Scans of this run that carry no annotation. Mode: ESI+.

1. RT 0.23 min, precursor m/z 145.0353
```text
56.965  26
69.034  18
71.050  12
78.997  13
81.034  11
84.960  730
85.029  43
85.963  21
97.008  73
98.060  11
99.044  50
100.112  18
102.970  163
104.009  20
118.967  10
120.981  64
121.966  44
122.019  1000
123.023  13
127.039  17
145.037  13
```

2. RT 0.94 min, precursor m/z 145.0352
```text
56.965  40
69.034  10
71.049  15
81.033  10
84.960  1000
85.029  28
85.963  26
86.097  42
97.008  47
99.044  46
102.970  236
104.008  12
120.981  121
121.966  44
122.019  604
125.986  12
127.039  14
```

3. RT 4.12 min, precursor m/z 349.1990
```text
93.070  6
95.086  6
349.199  1000
```

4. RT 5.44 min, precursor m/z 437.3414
```text
57.070  212
69.070  641
71.086  205
81.070  378
83.086  328
95.086  578
107.086  228
109.101  769
111.117  216
119.086  210
121.101  415
123.117  244
133.101  182
135.081  246
135.117  268
147.117  200
149.133  294
213.164  258
215.143  501
227.145  184
229.159  381
239.143  692
267.174  208
281.190  244
307.204  180
309.220  242
419.334  580
437.345  1000
```

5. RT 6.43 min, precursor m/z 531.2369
```text
56.017  33
503.245  286
516.210  47
531.239  1000
```

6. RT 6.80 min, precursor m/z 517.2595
```text
127.932  23
146.102  22
209.913  24
488.221  111
517.259  1000
```

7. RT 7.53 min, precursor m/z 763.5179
```text
59.061  422
60.045  103
101.071  1000
```

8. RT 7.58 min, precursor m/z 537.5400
```text
69.098  35
103.959  38
106.919  47
141.878  35
170.062  42
281.294  269
282.279  1000
283.283  61
299.306  357
450.664  46
457.133  47
537.532  45
```

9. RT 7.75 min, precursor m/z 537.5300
```text
83.967  34
110.937  41
112.851  37
122.048  43
281.295  280
282.278  1000
299.306  176
352.814  43
507.987  55
```

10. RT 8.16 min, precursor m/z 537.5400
```text
60.985  23
188.060  29
281.295  281
282.279  1000
283.280  45
299.304  253
349.764  33
462.194  34
```

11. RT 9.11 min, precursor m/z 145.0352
```text
56.965  34
62.930  34
71.049  14
84.960  1000
85.029  24
85.963  24
97.008  39
99.044  49
100.112  12
102.970  222
103.956  22
104.009  11
116.972  26
118.968  43
119.975  10
120.981  104
121.966  216
122.019  535
125.986  11
127.039  18
```

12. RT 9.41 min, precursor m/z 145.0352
```text
56.965  36
62.929  20
71.049  14
84.960  1000
85.029  24
85.963  26
86.956  10
97.008  41
99.044  47
100.112  18
102.970  244
103.956  13
104.009  13
116.972  19
118.968  33
120.981  88
121.966  130
122.019  578
125.986  10
126.972  11
127.039  12
138.991  11
```

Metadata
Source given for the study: environmental samples
Mass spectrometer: Q Exactive
Preparation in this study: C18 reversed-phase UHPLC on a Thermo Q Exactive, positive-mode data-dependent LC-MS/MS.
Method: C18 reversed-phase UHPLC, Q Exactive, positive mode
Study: EMP 500 Metabolomics
Keywords: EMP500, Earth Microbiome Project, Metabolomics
